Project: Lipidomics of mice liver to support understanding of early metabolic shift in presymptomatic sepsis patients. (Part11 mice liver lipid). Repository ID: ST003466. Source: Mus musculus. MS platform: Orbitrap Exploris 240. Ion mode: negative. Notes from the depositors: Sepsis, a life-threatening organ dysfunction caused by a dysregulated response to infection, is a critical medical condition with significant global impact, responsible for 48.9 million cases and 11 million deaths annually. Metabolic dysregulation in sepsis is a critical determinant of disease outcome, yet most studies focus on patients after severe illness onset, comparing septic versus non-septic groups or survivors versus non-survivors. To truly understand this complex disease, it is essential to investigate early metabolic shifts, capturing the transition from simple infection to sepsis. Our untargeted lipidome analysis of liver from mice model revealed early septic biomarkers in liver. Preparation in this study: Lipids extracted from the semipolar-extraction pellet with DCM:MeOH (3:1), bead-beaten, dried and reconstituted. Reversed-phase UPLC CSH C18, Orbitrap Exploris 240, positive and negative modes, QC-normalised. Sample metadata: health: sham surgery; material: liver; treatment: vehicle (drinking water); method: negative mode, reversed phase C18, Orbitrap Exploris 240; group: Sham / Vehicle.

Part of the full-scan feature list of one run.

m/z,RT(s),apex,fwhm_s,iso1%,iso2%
467.190,464,6.9e4,17,-,-
225.002,465,6.9e4,22,-,-
221.842,466,1.7e5,6,-,-
956.521,466,8.0e4,9,39,-
257.956,466,7.1e4,15,-,-
786.529,466,2.0e5,8,64,-
1094.508,466,1.5e5,16,59,26
318.023,466,6.8e4,14,-,-
843.166,467,2.1e5,6,60,57
1026.520,468,3.5e5,13,-,-
943.558,468,1.0e5,11,-,-
1028.527,468,8.8e4,12,-,-
932.565,468,8.2e4,9,-,-
820.550,468,2.4e5,26,44,-
859.454,469,9.5e4,11,-,-
990.549,469,9.5e4,11,-,-
1496.069,469,9.2e4,9,86,-
880.435,469,7.1e4,11,-,-
260.932,469,7.0e4,17,-,-
912.537,469,2.2e5,10,59,45
1088.491,469,1.3e5,14,-,-
1156.478,469,1.0e5,14,61,-
980.522,469,8.9e4,19,82,-
920.426,469,8.2e4,13,-,-
1042.494,469,6.9e4,16,-,-
878.591,470,4.2e5,9,54,-
814.539,470,3.7e5,8,46,20
875.485,470,2.8e5,11,36,-
833.189,470,2.7e5,7,79,72
880.195,470,1.7e5,3,159,-
521.083,470,1.6e5,7,51,29
798.465,470,1.5e5,10,-,-
893.155,470,1.5e5,8,63,63
853.492,470,1.3e5,9,48,-
881.193,470,1.3e5,7,68,-
739.424,470,1.1e5,8,-,-
846.568,470,9.8e4,11,41,-
962.553,470,9.2e4,11,62,-
803.106,470,7.8e4,7,-,-
449.312,470,7.4e4,9,-,-
1010.544,470,7.0e4,16,-,-
964.546,471,3.7e5,22,50,21
836.475,471,3.6e5,9,-,-
567.088,471,2.2e5,7,56,34
1027.524,471,2.2e5,12,-,-
879.194,471,1.8e5,7,-,-
881.541,471,1.4e5,12,38,-
421.226,471,1.4e5,13,-,-
920.477,471,1.2e5,11,-,-
953.438,471,9.8e4,20,-,-
864.163,471,7.9e4,7,57,59
944.558,471,7.4e4,11,-,-
768.555,471,7.2e4,4,-,-
1478.024,471,4.4e5,7,99,59
937.456,471,4.1e5,10,-,-
872.487,471,2.7e5,7,46,-
823.480,471,2.0e5,12,-,-
942.555,471,1.4e5,12,-,-
883.434,471,1.4e5,7,71,-
926.426,471,1.3e5,11,47,52
997.421,471,9.5e4,7,-,-
871.165,471,9.4e4,8,66,-
739.579,471,8.7e4,7,-,-
1067.414,471,7.4e4,9,-,-
1033.545,471,7.4e4,16,-,-
838.479,471,7.2e4,9,-,-
925.440,471,6.9e4,10,-,-
845.565,472,1.9e5,11,-,-
942.469,472,1.5e5,11,60,-
828.658,472,1.1e5,9,-,-
886.441,472,1.1e5,8,-,-
950.463,472,9.4e4,7,44,-
852.491,473,2.5e5,11,-,-
998.423,473,2.2e5,11,59,-
960.539,473,1.5e5,12,-,-
864.455,473,1.1e5,11,-,-
948.508,473,1.1e5,10,-,-
817.159,473,7.2e4,9,-,-
1089.495,473,7.1e4,14,-,-
796.466,473,3.2e5,10,49,-
773.533,473,2.4e5,8,-,-
1004.439,473,2.4e5,13,59,-
837.478,473,1.8e5,11,-,-
801.504,473,1.1e5,8,-,-
885.451,473,8.0e4,12,-,-
870.166,473,7.8e4,11,-,-
940.476,473,7.8e4,11,-,-
277.184,473,7.2e4,35,-,-
858.451,474,2.0e5,12,-,-
1066.411,474,1.5e5,12,-,-
1072.429,475,8.5e4,10,53,-
942.409,475,8.4e4,14,-,-
1134.397,475,7.6e4,12,-,-
502.137,475,1.5e5,7,-,-
205.840,475,1.5e5,7,-,-
504.135,475,9.0e4,7,-,-
215.868,476,2.0e5,5,-,-
207.837,476,1.7e5,6,-,-
217.866,476,1.5e5,4,-,-
225.897,476,1.3e5,5,-,-
